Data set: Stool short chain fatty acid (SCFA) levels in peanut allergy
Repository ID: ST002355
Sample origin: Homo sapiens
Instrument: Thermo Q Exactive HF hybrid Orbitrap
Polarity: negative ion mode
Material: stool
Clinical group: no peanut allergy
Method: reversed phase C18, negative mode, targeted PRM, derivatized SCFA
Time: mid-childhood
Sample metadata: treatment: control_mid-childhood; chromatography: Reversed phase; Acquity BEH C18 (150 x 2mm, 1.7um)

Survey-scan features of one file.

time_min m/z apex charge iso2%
7.47 325.098 5.4e3 - -
7.47 196.944 5.0e3 - -
7.47 282.880 4.9e3 - -
7.47 210.930 4.7e3 - -
7.48 172.982 9.5e3 - -
7.48 180.813 6.7e3 - -
7.48 325.907 6.6e3 - -
7.48 217.865 2.8e4 - -
7.48 160.892 6.9e3 - -
7.48 154.928 5.2e3 - -
7.48 160.915 5.2e3 - -
7.48 220.913 4.8e3 - -
7.49 199.097 8.2e3 - -
7.49 339.912 7.8e3 - -
7.49 255.922 7.5e3 - -
7.49 366.931 7.4e3 - -
7.49 189.017 5.5e3 - -
7.49 163.039 4.8e3 - -
7.49 325.863 8.1e3 - -
7.49 421.843 6.5e3 - -
7.49 492.807 4.8e3 - -
7.49 210.929 5.8e3 - -
7.49 482.813 5.4e3 - -
7.50 199.899 9.2e3 - -
7.50 316.875 9.1e3 - -
7.51 174.997 2.2e4 - -
7.51 350.136 1.7e4 - -
7.51 235.991 1.5e4 - -
7.51 181.016 1.1e4 - -
7.51 365.890 8.3e3 - -
7.51 274.961 7.4e3 - -
7.51 276.923 6.6e3 - -
7.51 237.908 5.3e3 - -
7.51 154.014 5.1e3 - -
7.51 168.923 1.7e4 - -
7.51 205.012 1.4e4 - -
7.51 282.950 1.1e4 - -
7.51 389.180 9.8e3 - -
7.51 180.812 8.5e3 - -
7.51 327.897 7.6e3 - -
7.51 348.860 6.2e3 - -
7.51 167.071 4.7e3 - -
7.52 270.949 4.8e3 - -
7.52 174.914 2.2e4 - -
7.52 199.899 1.2e4 - -
7.52 228.964 5.9e3 - -
7.52 197.043 4.8e3 - -
7.52 180.912 4.8e3 - -
7.53 369.922 5.0e3 - -
7.54 151.012 6.2e3 - -
7.54 256.937 5.8e3 - -
7.54 210.929 5.6e3 - -
7.54 355.894 5.2e3 - -
7.54 422.946 4.7e3 - -
7.54 228.960 8.0e3 - -
7.54 401.883 5.0e3 - -
7.54 402.899 4.7e3 - -
7.54 286.084 1.5e4 - -
7.54 309.857 1.0e4 - -
7.54 152.925 6.8e3 - -
7.54 434.874 4.9e3 - -
7.54 232.987 4.8e3 - -
7.54 194.966 4.7e3 - -
7.55 324.943 6.4e3 - -
7.55 196.944 5.1e3 - -
7.55 379.076 5.0e3 - -
7.55 235.963 4.7e3 - -
7.56 209.834 7.8e3 - -
7.56 264.013 4.8e3 - -
7.56 183.913 8.2e3 - -
7.56 243.011 6.0e3 - -
7.56 210.930 5.3e3 - -
7.57 174.997 2.3e4 - -
7.57 235.991 1.5e4 - -
7.57 181.016 1.1e4 - -
7.57 229.937 9.5e3 - -
7.57 363.889 6.3e3 - -
7.57 468.898 5.0e3 - -
7.57 294.986 1.1e4 - -
7.57 295.906 5.7e3 - -
7.57 482.878 4.7e3 - -
7.58 231.956 5.0e3 - -
7.58 345.865 5.1e3 - -
7.58 316.907 4.8e3 - -
7.58 233.911 4.9e3 - -
7.59 273.919 1.0e4 - -
7.59 262.976 5.9e3 - -
7.59 287.913 5.9e3 - -
7.60 174.915 2.0e4 - -
7.60 351.901 8.3e3 - -
7.60 344.980 5.9e3 - -
7.60 298.875 5.6e3 - -
7.60 180.930 9.4e3 - -
7.60 415.867 7.2e3 - -
7.60 239.123 5.4e3 - -
7.60 162.982 4.8e3 - -
7.61 439.102 5.3e3 - -
7.62 293.885 1.8e4 - -
7.62 228.994 1.6e4 - -
7.62 199.899 1.0e4 - -
7.62 339.910 9.5e3 - -
7.62 207.985 6.4e3 - -
7.62 259.920 6.0e3 - -
7.62 201.113 4.8e3 - -
7.62 240.045 5.9e3 - -
7.62 254.942 5.8e3 - -
7.63 318.953 6.1e3 - -
7.63 282.880 5.7e3 - -
7.63 433.838 5.0e3 - -
7.63 284.932 5.0e3 - -
7.64 199.899 1.0e4 - -
7.64 155.071 4.8e3 - -
7.65 215.010 2.8e4 - -
7.65 216.937 5.6e3 - -
7.65 210.930 5.3e3 - -
7.65 182.988 1.9e4 - -
7.65 339.912 9.7e3 - -
7.65 180.812 7.7e3 - -
7.65 288.915 5.5e3 - -
7.65 235.963 4.7e3 - -
7.66 435.895 6.2e3 - -
7.66 174.914 2.2e4 - -
7.66 235.862 1.5e4 - -
7.66 207.878 6.6e3 - -
7.66 384.863 5.4e3 - -
7.66 162.982 5.1e3 - -
7.66 266.910 4.8e3 - -
7.66 171.102 1.8e4 - -
7.66 180.929 1.1e4 - -
7.66 180.812 8.2e3 - -
7.66 290.874 5.5e3 - -
7.67 261.893 7.8e3 - -
7.68 179.034 1.2e4 - -
7.68 189.113 1.0e4 - -
7.68 209.919 6.1e3 - -
7.68 243.011 5.6e3 - -
7.68 402.900 4.9e3 - -
7.69 222.886 5.3e3 - -
7.69 237.956 5.1e3 - -
7.70 350.136 7.1e3 - -
7.70 189.053 6.0e3 - -
7.70 213.904 4.9e3 - -
7.70 230.900 5.6e3 - -
7.71 418.847 5.4e3 - -
7.71 248.891 4.9e3 - -
7.71 233.911 4.8e3 - -
7.71 456.880 4.7e3 - -
7.71 354.897 6.9e3 - -
7.71 242.877 5.8e3 - -
7.71 165.019 6.5e3 - -
7.71 360.975 6.0e3 - -
7.72 226.901 6.2e3 - -
7.72 363.877 4.9e3 - -
7.73 218.963 6.8e3 - -
7.73 151.039 6.3e3 - -
7.73 199.939 5.4e3 - -
7.73 323.939 5.2e3 - -
7.73 287.045 1.4e4 - -
7.73 222.052 1.2e4 - -
7.73 447.910 5.5e3 - -
7.73 166.014 5.1e3 - -
7.73 231.871 4.7e3 - -
7.74 259.919 6.0e3 - -
7.74 400.910 5.9e3 - -
7.74 492.807 5.7e3 - -
7.74 240.903 5.3e3 - -
7.74 441.893 5.2e3 - -
7.74 311.169 5.0e3 - -
7.74 420.215 4.8e3 - -
7.74 174.997 2.5e4 - -
7.74 235.991 1.5e4 - -
7.74 266.079 1.1e4 - -
7.74 181.016 1.1e4 - -
7.74 283.069 1.1e4 - -
7.74 365.890 8.5e3 - -
7.74 223.028 7.1e3 - -
7.74 348.860 6.4e3 - -
7.74 243.011 6.0e3 - -
7.74 410.813 5.9e3 - -
7.75 300.063 2.5e4 1 -
7.75 186.934 7.3e3 - -
7.75 241.039 7.0e3 - -
7.75 416.848 6.8e3 - -
7.75 256.050 5.8e3 - -
7.75 392.870 5.4e3 - -
7.75 163.039 5.2e3 - -
7.75 194.966 5.2e3 - -
7.75 159.893 4.8e3 - -
7.75 348.121 1.5e4 - -
7.75 232.764 5.3e3 - -
7.76 174.915 1.9e4 - -
7.76 235.863 1.3e4 - -
7.76 284.955 4.9e3 - -
7.76 267.848 8.4e3 - -
7.76 298.875 5.0e3 - -
7.77 207.837 2.5e4 - -
7.77 294.983 1.4e4 - -
7.77 185.968 9.7e3 - -
7.77 363.889 5.1e3 - -
7.77 193.050 9.6e3 - -
7.77 214.949 5.5e3 - -
7.77 324.909 4.7e3 - -
7.78 230.986 7.4e3 - -
7.78 207.984 7.2e3 - -
7.78 174.996 2.3e4 - -
7.78 333.914 5.6e3 - -
7.80 265.851 1.1e4 - -
7.80 231.956 5.2e3 - -
7.80 199.899 1.1e4 - -
7.80 177.952 5.4e3 - -
7.81 180.813 6.7e3 - -
7.81 324.909 5.3e3 - -
7.81 271.925 8.4e3 - -
7.81 347.067 6.9e3 - -
7.81 354.896 6.1e3 - -
7.81 355.894 5.6e3 - -
7.81 360.975 5.0e3 - -
7.82 254.942 5.8e3 - -
7.82 210.930 5.5e3 - -
7.82 215.010 2.4e4 - -
7.82 352.059 5.6e3 - -
7.82 284.932 5.0e3 - -
7.82 356.925 4.7e3 - -
7.83 289.094 7.3e3 - -
7.83 334.881 6.0e3 - -
7.84 278.971 6.0e3 - -
7.84 160.892 5.2e3 - -
7.84 286.913 8.1e3 - -
7.84 232.987 6.3e3 - -
7.84 168.905 6.2e3 - -
7.84 345.865 5.3e3 - -
7.84 185.043 4.8e3 - -
7.84 201.932 1.0e4 - -
7.84 263.890 6.1e3 - -
7.84 219.863 5.5e3 - -
7.84 290.950 5.4e3 - -
7.84 377.845 5.4e3 - -
7.85 272.945 6.9e3 - -
7.85 154.014 4.9e3 - -
7.85 200.919 4.8e3 - -
7.86 174.916 1.6e4 - -
7.86 235.864 1.0e4 - -
7.86 196.922 9.4e3 - -
7.86 308.145 8.0e3 - -
7.86 482.813 5.2e3 - -
7.87 257.819 4.8e3 - -
7.87 163.039 5.1e3 - -
7.87 214.948 5.0e3 - -
7.88 294.986 8.5e3 - -
7.88 391.889 5.3e3 - -
7.88 296.108 5.2e3 - -
7.88 280.939 4.9e3 - -
7.88 343.090 8.4e3 - -
7.88 458.863 5.9e3 - -
7.88 273.064 2.7e4 - -
7.88 239.123 6.9e3 - -
7.89 182.900 7.2e3 - -
7.90 365.890 7.4e3 - -
7.90 338.010 5.2e3 - -
7.90 290.972 4.7e3 - -
7.90 171.019 4.7e3 - -
7.90 291.083 4.7e3 - -
7.91 242.876 6.1e3 - -
7.91 483.855 5.2e3 - -
7.91 223.095 1.7e4 - -
7.92 164.999 5.3e3 - -
7.93 296.891 6.4e3 - -
7.93 151.039 5.8e3 - -
7.93 321.067 1.4e4 - -
7.93 252.013 6.4e3 - -
7.93 206.007 5.5e3 - -
7.93 169.086 4.8e3 - -
7.93 289.891 4.7e3 - -
7.94 223.092 1.5e4 - -
7.94 242.034 9.9e3 - -
7.94 322.069 6.0e3 - -
7.94 392.847 5.7e3 - -
7.94 277.047 1.9e4 - -
7.94 349.080 1.1e4 - -
7.94 308.891 5.0e3 - -
7.95 193.087 1.8e4 - -
7.95 332.089 1.6e4 - -
7.95 173.996 1.4e4 - -
7.95 181.016 1.1e4 - -
7.95 250.888 7.8e3 - -
7.95 239.093 6.4e3 - -
7.95 175.993 6.0e3 - -
7.95 174.996 2.2e4 - -
7.95 235.990 1.4e4 - -
7.95 184.025 8.3e3 - -
7.95 354.071 7.8e3 - -
7.95 243.011 6.2e3 - -
7.96 220.073 1.7e4 - -
7.96 198.922 6.9e3 - -
7.96 311.169 4.8e3 - -
7.97 244.940 7.5e3 - -
7.97 423.844 5.0e3 - -
7.98 410.879 5.2e3 - -
7.98 185.081 2.2e4 - -
7.98 350.013 5.9e3 - -
7.98 297.153 1.1e4 - -
7.98 365.890 8.5e3 - -
7.98 253.070 8.3e3 - -
7.98 180.813 6.7e3 - -
7.98 377.844 6.1e3 - -
7.98 168.906 4.8e3 - -
7.98 188.907 4.7e3 - -
7.99 199.097 5.7e3 - -
7.99 210.041 6.2e3 - -
7.99 163.897 4.7e3 - -
8.00 294.986 7.2e3 - -
8.00 360.975 5.9e3 - -
8.00 420.860 5.6e3 - -
8.00 235.861 1.5e4 - -
8.00 222.962 8.9e3 - -
8.00 324.883 7.8e3 - -
8.00 469.914 7.1e3 - -
8.00 199.059 6.0e3 - -
8.00 249.905 5.9e3 - -
8.01 174.914 2.3e4 - -
8.01 436.878 1.3e4 - -
8.01 180.929 1.1e4 - -
8.01 300.920 7.7e3 - -
8.01 246.887 7.6e3 - -
8.01 316.907 5.0e3 - -
8.01 308.917 1.6e4 - -
8.01 191.107 8.3e3 - -
8.01 438.875 7.6e3 - -
8.02 173.926 1.1e4 - -
8.02 219.931 9.5e3 - -
8.03 396.892 1.4e4 - -
8.03 235.992 1.4e4 - -
8.05 323.085 2.8e4 - -
8.05 225.573 1.7e4 - -
8.06 152.046 2.1e4 - -
8.06 362.876 2.7e4 - -
8.06 174.997 2.4e4 - -
8.07 343.044 2.4e4 - -
8.07 488.830 2.4e4 - -
8.07 368.035 2.3e4 - -
8.07 263.006 2.0e4 - -
8.08 413.890 2.2e4 - -
8.09 170.985 2.4e4 - -
8.09 186.929 2.2e4 - -
8.10 495.847 1.3e4 - -
8.11 159.102 9.1e3 - -
8.11 301.919 2.4e4 - -
8.11 247.924 2.0e4 - -
8.11 265.890 1.7e4 - -
8.11 305.918 1.5e4 - -
8.11 277.915 1.5e4 - -
8.11 403.879 1.4e4 - -
8.11 356.831 1.4e4 - -
8.11 375.844 1.3e4 - -
8.11 273.924 1.1e4 - -
8.11 248.887 1.1e4 - -
8.11 252.903 9.6e3 - -
8.11 242.877 6.9e3 - -
8.11 288.017 5.7e3 - -
8.12 280.094 2.7e4 - -
8.12 240.911 2.2e4 - -
8.12 226.918 1.7e4 - -
8.12 205.839 1.5e4 - -
8.12 180.929 1.2e4 - -
8.12 401.926 1.2e4 - -
8.12 292.987 1.1e4 - -
8.12 168.923 1.1e4 - -
8.12 194.057 1.1e4 - -
8.12 229.937 8.8e3 - -
8.12 438.875 8.0e3 - -
8.12 376.904 7.8e3 - -
8.12 184.918 7.7e3 - -
8.12 273.919 7.6e3 - -
8.12 183.913 7.1e3 - -
8.12 215.868 2.5e4 - -
8.12 262.912 2.5e4 - -
8.12 217.866 2.1e4 - -
8.12 207.837 1.2e4 - -
8.12 342.948 1.2e4 - -
8.12 292.129 1.1e4 - -
8.12 275.906 9.9e3 - -
8.12 196.922 9.4e3 - -
8.12 171.019 7.8e3 - -
8.13 182.921 2.3e4 - -
8.13 283.914 1.6e4 - -
8.13 292.909 1.5e4 - -
8.13 199.899 1.1e4 - -
8.13 252.997 1.1e4 - -
8.13 229.874 1.0e4 - -
8.13 162.838 9.5e3 - -
8.13 191.107 8.6e3 - -
8.13 294.886 7.9e3 - -
8.13 189.053 6.5e3 - -
8.13 333.895 5.4e3 - -
8.13 166.926 2.4e4 - -
8.13 308.917 1.7e4 - -
8.13 265.109 2.5e4 - -
8.13 244.986 2.1e4 - -
8.13 297.153 1.7e4 - -
8.13 246.965 1.6e4 - -
